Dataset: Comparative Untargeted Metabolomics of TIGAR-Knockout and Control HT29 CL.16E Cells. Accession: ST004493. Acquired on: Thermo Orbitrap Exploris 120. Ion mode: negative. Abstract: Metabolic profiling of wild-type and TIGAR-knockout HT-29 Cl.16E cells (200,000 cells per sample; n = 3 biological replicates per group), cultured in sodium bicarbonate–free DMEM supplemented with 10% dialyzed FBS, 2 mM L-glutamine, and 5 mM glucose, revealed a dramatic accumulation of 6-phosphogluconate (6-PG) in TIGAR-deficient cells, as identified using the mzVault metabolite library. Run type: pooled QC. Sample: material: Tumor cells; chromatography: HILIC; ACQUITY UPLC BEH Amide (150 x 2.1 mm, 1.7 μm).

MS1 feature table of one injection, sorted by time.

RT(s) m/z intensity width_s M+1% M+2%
221 419.054 6.5e6 2 19 65
221 245.078 4.9e6 2 9 -
221 177.041 4.4e6 2 - -
221 210.033 4.3e6 4 - -
221 454.989 3.5e6 4 16 -
221 452.992 3.3e6 4 - -
221 87.009 3.2e6 7 - -
221 137.941 3.0e6 7 - -
221 376.080 2.8e6 2 - -
221 190.036 1.8e6 2 - -
221 659.024 1.7e6 2 - -
221 352.027 1.5e6 5 17 -
221 215.067 1.4e6 4 - -
221 300.068 1.4e6 2 - -
221 339.199 1.4e6 7 - -
221 307.974 1.3e6 3 - -
221 425.123 1.2e6 2 - -
221 463.096 1.2e6 2 - -
221 378.077 1.2e6 2 - -
221 309.043 1.1e6 2 - -
221 437.026 1.1e6 2 - -
221 208.935 1.0e6 1 - -
221 309.970 6.7e5 2 - -
221 561.168 6.5e5 2 - -
221 423.049 6.4e5 2 - -
221 78.959 6.3e5 5 - -
221 506.102 6.2e5 1 - -
221 431.149 6.1e5 20 - -
221 442.141 6.0e5 3 - -
221 311.169 5.7e5 4 - -
221 358.069 5.7e5 3 - -
221 159.030 5.5e5 6 - -
221 301.052 5.4e5 4 - -
221 268.130 5.0e5 2 - -
221 402.089 5.0e5 4 - -
221 654.029 6.7e6 2 36 57
221 652.033 5.0e6 2 34 -
221 137.016 4.2e6 5 12 27
221 398.104 3.9e6 2 21 34
221 185.057 3.8e6 1 - -
221 72.993 3.3e6 7 - -
221 134.047 2.2e6 5 - -
221 255.991 2.1e6 2 - -
221 371.104 1.6e6 2 - -
221 497.994 1.4e6 3 - -
221 132.868 1.4e6 4 - -
221 342.078 1.2e6 2 - -
221 495.998 1.2e6 3 - -
221 259.040 1.2e6 2 - -
221 488.969 1.2e6 2 - -
221 176.057 1.0e6 1 - -
221 195.051 9.7e5 8 - -
221 127.013 9.4e5 5 - -
221 346.117 8.8e5 3 - -
221 204.088 7.5e5 1 - -
221 277.096 7.3e5 1 - -
221 215.014 7.3e5 3 - -
221 685.201 6.7e5 2 - -
221 232.925 6.5e5 2 - -
221 200.022 6.4e5 5 - -
221 129.019 6.0e5 5 - -
221 335.081 5.8e5 5 - -
221 295.086 5.8e5 1 - -
221 141.067 5.7e5 2 - -
221 132.929 5.3e5 6 - -
221 566.040 5.3e5 2 - -
221 305.056 3.9e6 3 - -
221 210.017 2.8e6 4 - -
221 152.996 2.7e6 3 - -
221 118.066 2.6e6 5 17 -
221 261.055 2.4e6 2 - -
221 260.024 2.0e6 2 - -
221 212.030 1.6e6 4 - -
221 200.024 1.6e6 5 - -
221 490.966 1.6e6 2 39 48
221 88.040 1.5e6 3 - -
221 200.023 1.5e6 2 - -
221 310.141 1.3e6 8 - -
221 125.900 1.2e6 3 - -
221 658.022 1.2e6 2 - -
221 99.009 1.1e6 4 - -
221 183.078 1.1e6 4 - -
221 325.184 1.1e6 11 - -
221 472.001 1.0e6 2 - -
221 348.133 1.0e6 2 - -
221 375.144 9.5e5 3 - -
221 326.904 9.4e5 2 - -
221 319.016 8.3e5 2 - -
221 141.031 7.5e5 3 - -
221 445.076 6.4e5 2 - -
221 139.938 5.8e5 13 - -
221 226.028 5.6e5 5 - -
221 347.055 5.0e5 5 - -
221 97.041 5.0e5 2 - -
222 135.945 6.8e6 13 7 -
222 119.017 4.2e6 5 - -
222 123.902 2.6e6 8 - -
222 116.051 1.6e6 5 - -
222 145.014 1.3e6 3 - -
222 456.985 1.1e6 4 - -
222 201.027 9.9e5 5 - -
222 309.101 9.5e5 3 - -
222 125.899 9.1e5 3 - -
222 365.031 9.1e5 2 - -
222 350.060 8.7e5 2 - -
222 348.032 7.8e5 2 - -
222 163.025 6.2e5 8 - -
222 109.942 6.1e5 9 - -
222 473.998 6.1e5 3 - -
222 253.953 5.5e5 4 - -
222 239.104 5.5e5 5 - -
222 453.996 5.2e5 2 - -
222 237.092 4.6e6 2 - -
222 199.030 2.9e6 5 - -
222 117.019 2.4e6 2 - -
222 272.035 1.4e6 7 22 -
222 351.054 1.4e6 2 - -
222 313.023 1.2e6 2 - -
222 376.026 9.9e5 2 - -
222 256.236 9.0e5 11 - -
222 382.995 3.2e6 2 - -
222 203.087 2.5e6 5 - -
222 129.032 1.5e6 1 - -
222 257.078 1.1e6 1 - -
222 95.976 5.9e5 4 - -
222 82.030 5.3e5 4 - -
222 464.171 5.2e5 1 - -
222 321.064 2.8e6 2 - -
222 227.961 2.6e6 2 - -
222 125.016 2.3e6 5 - -
222 306.083 2.0e6 2 - -
222 384.991 2.0e6 2 - -
222 168.981 1.9e6 1 - -
222 279.053 1.8e6 2 - -
222 239.004 1.6e6 2 - -
222 449.081 1.6e6 2 - -
222 295.034 1.3e6 1 - -
222 150.017 1.2e6 2 - -
222 194.997 1.1e6 2 - -
222 582.035 8.7e5 1 - -
222 584.032 7.7e5 1 - -
222 491.170 6.8e5 2 - -
222 583.033 6.7e5 1 - -
222 316.981 6.2e5 3 - -
223 349.057 3.6e6 2 - -
223 198.041 1.6e6 5 - -
223 202.034 1.2e6 4 - -
223 176.986 1.1e6 2 - -
223 203.067 1.1e6 2 - -
223 100.934 9.4e5 4 - -
223 270.073 7.2e5 5 - -
223 322.141 6.8e5 4 - -
223 320.067 6.0e5 3 - -
223 386.987 5.5e5 1 - -
223 288.120 5.2e6 2 22 -
223 164.955 2.0e6 12 - -
223 132.030 1.7e6 2 - -
223 185.994 9.6e5 2 - -
223 211.036 5.5e5 5 - -
223 96.977 5.0e5 2 - -
223 332.092 5.1e6 4 12 -
223 213.017 2.2e6 4 - -
223 308.056 1.3e6 4 - -
223 276.030 6.8e5 6 - -
223 389.075 6.7e5 1 - -
223 113.024 6.1e5 2 - -
223 277.096 5.1e5 2 - -
223 283.051 5.0e5 6 - -
223 180.078 3.2e6 2 - -
223 88.040 2.3e6 1 - -
223 212.068 1.6e6 3 - -
223 255.991 1.4e6 2 - -
223 226.083 1.3e6 5 - -
223 287.046 8.0e5 3 - -
223 488.091 7.8e5 2 - -
223 102.020 7.1e5 3 - -
224 182.010 4.7e6 2 - -
224 252.018 1.0e6 2 - -
224 422.055 6.3e5 1 - -
224 304.072 3.2e6 2 9 -
224 537.085 2.2e6 3 19 -
224 242.078 1.4e6 5 - -
224 103.999 7.7e5 3 - -
224 214.029 6.2e6 2 7 -
224 258.055 5.2e6 6 11 -
224 256.040 2.7e6 3 16 -
224 355.162 2.0e6 2 22 -
224 327.035 1.1e6 2 - -
224 136.892 6.3e5 8 - -
224 127.051 5.0e5 8 - -
225 325.038 3.7e6 2 - -
225 154.966 3.7e6 2 - -
225 149.046 2.4e6 2 - -
225 162.042 2.4e6 3 - -
225 113.036 1.9e6 3 - -
225 244.094 1.1e6 2 - -
225 143.046 1.0e6 4 - -
225 166.062 8.9e5 3 - -
225 96.960 8.3e5 2 - -
225 137.072 7.0e5 4 - -
225 326.022 6.3e5 3 - -
225 162.067 5.8e5 3 - -
225 171.041 5.3e5 7 - -
225 290.045 5.0e6 3 13 -
225 822.150 9.1e5 1 - -
225 137.036 8.8e5 5 - -
225 221.067 7.3e5 2 - -
225 343.996 5.9e5 2 - -
225 149.036 2.0e6 3 - -
225 74.025 8.9e5 5 - -
225 257.048 7.9e5 2 - -
225 287.052 3.9e6 2 10 -
225 111.020 3.4e6 2 - -
225 579.130 2.0e6 2 - -
225 125.036 1.7e6 4 - -
225 152.516 1.5e6 2 - -
225 153.067 1.1e6 4 - -
225 307.038 1.1e6 2 - -
225 168.993 1.1e6 2 - -
225 279.029 9.7e5 3 - -
225 510.083 7.9e5 3 32 -
225 88.988 6.1e5 12 - -
225 618.091 5.9e5 2 - -
225 271.051 5.0e5 2 - -
226 203.067 5.3e6 2 11 -
226 601.328 2.2e6 3 33 -
226 136.965 1.8e6 1 - -
226 328.023 1.5e6 4 - -
226 580.114 1.2e6 2 22 -
226 172.025 6.7e5 4 - -
226 137.036 6.5e5 2 - -
226 352.056 6.1e5 4 - -
226 257.540 6.0e5 2 - -
226 119.017 4.6e6 1 - -
226 295.024 4.1e6 2 14 -
226 538.068 5.7e5 2 - -
226 318.131 5.6e5 2 - -
226 223.028 8.3e5 106 - -
226 246.050 6.4e5 4 - -
226 89.024 3.9e6 4 - -
226 258.110 8.1e5 2 - -
226 332.045 7.3e5 19 - -
226 238.003 7.2e5 3 - -
226 256.059 6.8e5 1 - -
227 193.986 2.9e6 2 - -
227 136.965 2.5e6 2 - -
227 281.249 1.3e6 41 23 -
227 173.057 6.5e5 2 - -
227 181.062 5.5e5 5 - -
227 112.961 2.1e6 16 - -
227 334.035 1.3e6 2 - -
227 249.019 7.1e5 2 - -
227 157.037 2.1e6 1 - -
227 183.967 1.8e6 10 - -
227 270.073 1.1e6 2 - -
227 243.062 8.8e5 4 - -
227 187.072 8.8e5 2 - -
227 329.056 7.2e5 2 - -
228 252.063 8.9e5 3 - -
228 405.054 7.0e5 2 - -
228 312.030 5.3e5 15 - -
228 97.004 5.3e5 3 - -
228 76.970 5.9e6 2 - -
228 162.958 5.3e6 6 - -
228 504.086 5.4e6 2 20 9
228 72.993 1.8e6 1 - -
228 250.072 5.3e5 2 - -
228 133.014 6.7e5 8 - -
229 185.057 2.0e6 1 9 -
229 239.962 1.0e6 2 - -
229 223.039 6.8e5 2 - -
229 160.062 5.3e5 2 - -
229 72.993 1.8e6 8 - -
229 298.070 7.9e5 5 16 -
229 76.970 5.9e6 2 - -
229 171.066 3.0e6 2 9 -
229 127.076 7.9e5 2 - -
230 215.104 5.2e5 4 - -
230 135.030 1.4e6 2 - -
230 116.035 8.1e5 3 - -
230 331.038 6.8e5 22 - -
231 243.028 1.0e6 7 - -
231 242.044 8.7e5 3 - -
231 153.008 9.6e5 3 - -
231 329.006 7.3e5 4 - -
231 190.037 5.7e5 5 - -
231 515.102 3.9e6 1 20 -
231 88.040 1.9e6 1 - -
231 256.040 1.2e6 4 - -
231 152.996 8.9e5 1 - -
231 258.547 6.9e5 3 37 -
231 488.091 6.4e5 2 - -
231 485.092 5.6e5 2 - -
232 162.958 5.4e6 3 - -
232 540.084 2.0e6 4 18 7
232 114.958 8.2e5 147 - -
232 112.961 1.8e6 1 - -
232 516.087 1.5e6 2 16 -
232 193.986 6.2e5 2 - -
232 556.058 5.1e5 4 - -
232 259.039 2.1e6 12 9 -
232 370.161 7.1e5 2 23 -
232 136.965 5.9e5 3 - -
232 519.086 2.7e6 3 - -
233 135.030 1.1e6 6 - -
233 114.936 8.9e5 6 - -
233 89.024 2.2e6 2 - -
233 187.098 1.6e6 2 13 -
233 114.020 7.0e5 6 - -
233 185.057 5.7e5 2 - -
233 215.067 2.7e6 2 7 -
233 329.093 2.0e6 3 12 -
233 158.009 1.8e6 4 7 -
233 76.970 5.9e6 3 - -
233 115.004 1.0e6 5 - -
234 316.061 5.1e5 3 - -
234 305.056 5.7e5 15 - -
235 307.049 1.0e6 15 - -
235 110.025 8.1e5 4 - -
235 162.958 5.1e6 2 - -
235 112.961 2.1e6 6 - -
235 157.051 7.1e5 25 - -
235 76.970 6.2e6 2 - -
236 74.025 5.1e5 2 - -
236 306.040 5.5e6 3 - -
236 89.024 2.0e6 2 - -
236 110.025 8.6e5 6 - -
236 245.043 1.3e6 2 - -
237 76.970 6.1e6 2 - -
237 95.980 9.4e5 33 - -
237 228.028 2.2e6 2 - -
237 194.906 9.0e5 15 - -
237 116.929 8.8e5 13 - -
238 73.029 5.2e5 3 - -
238 89.024 1.8e6 5 - -
238 289.061 1.2e6 3 - -
238 172.958 8.6e5 11 - -
238 507.086 7.0e5 5 - -
238 162.958 5.6e6 3 - -
239 154.947 9.3e5 12 - -
239 239.059 1.1e6 3 - -
239 305.033 5.8e5 14 - -
239 74.025 5.5e5 2 - -
239 76.970 6.2e6 2 - -
239 119.017 5.3e6 4 - -
239 287.034 2.7e6 15 - -
239 218.103 2.2e6 1 - -
239 134.895 1.4e6 1 - -
239 267.074 1.1e6 2 16 -
239 180.078 1.1e6 4 - -
239 332.092 1.0e6 3 15 -
239 213.017 8.1e5 3 - -
239 345.059 5.3e5 6 - -
239 112.961 2.0e6 4 - -
239 292.061 2.0e6 6 11 -
239 305.036 5.2e5 9 - -
240 183.967 1.8e6 4 - -
240 149.046 1.3e6 1 - -
240 114.936 7.3e5 3 - -
240 249.049 5.0e5 4 - -
240 521.102 4.4e6 5 20 8
240 307.041 3.4e6 15 - -
240 218.103 1.6e6 1 - -
240 334.035 5.9e5 4 - -
240 132.868 5.6e5 1 - -
241 162.958 5.6e6 2 - -
241 211.001 4.7e6 2 6 -
241 256.155 9.3e5 3 17 -
241 99.009 8.8e5 3 - -
241 147.045 1.4e6 9 12 -
241 114.936 6.8e5 18 - -
241 131.035 5.3e5 2 - -
242 417.075 1.2e6 5 - -
242 125.007 8.5e5 1 - -
242 76.970 6.3e6 2 - -
242 273.073 8.4e5 8 - -
242 241.012 1.3e6 2 - -
242 162.958 5.5e6 2 - -
243 79.957 3.5e6 1 - -
243 1021.091 5.2e5 5 - -
243 125.900 5.2e5 44 - -
243 381.108 2.9e6 2 14 5
243 646.048 9.0e5 5 - -
243 154.051 8.5e5 8 - -
243 273.000 5.3e5 6 - -
243 119.017 5.0e6 2 - -
244 874.095 5.6e6 4 28 -
244 202.079 3.2e6 6 - -
244 521.033 1.9e6 6 12 21
244 771.063 1.1e6 6 - -
244 185.965 7.6e5 38 - -
244 79.957 4.8e6 3 - -
244 244.083 3.7e6 8 12 -
244 125.007 1.8e6 4 - -
244 999.110 2.8e6 4 35 41
244 251.018 1.5e6 4 - -
244 936.602 6.5e5 4 - -
245 876.091 1.8e6 4 22 -
245 896.077 9.1e5 5 25 -
245 389.103 9.6e5 5 23 -
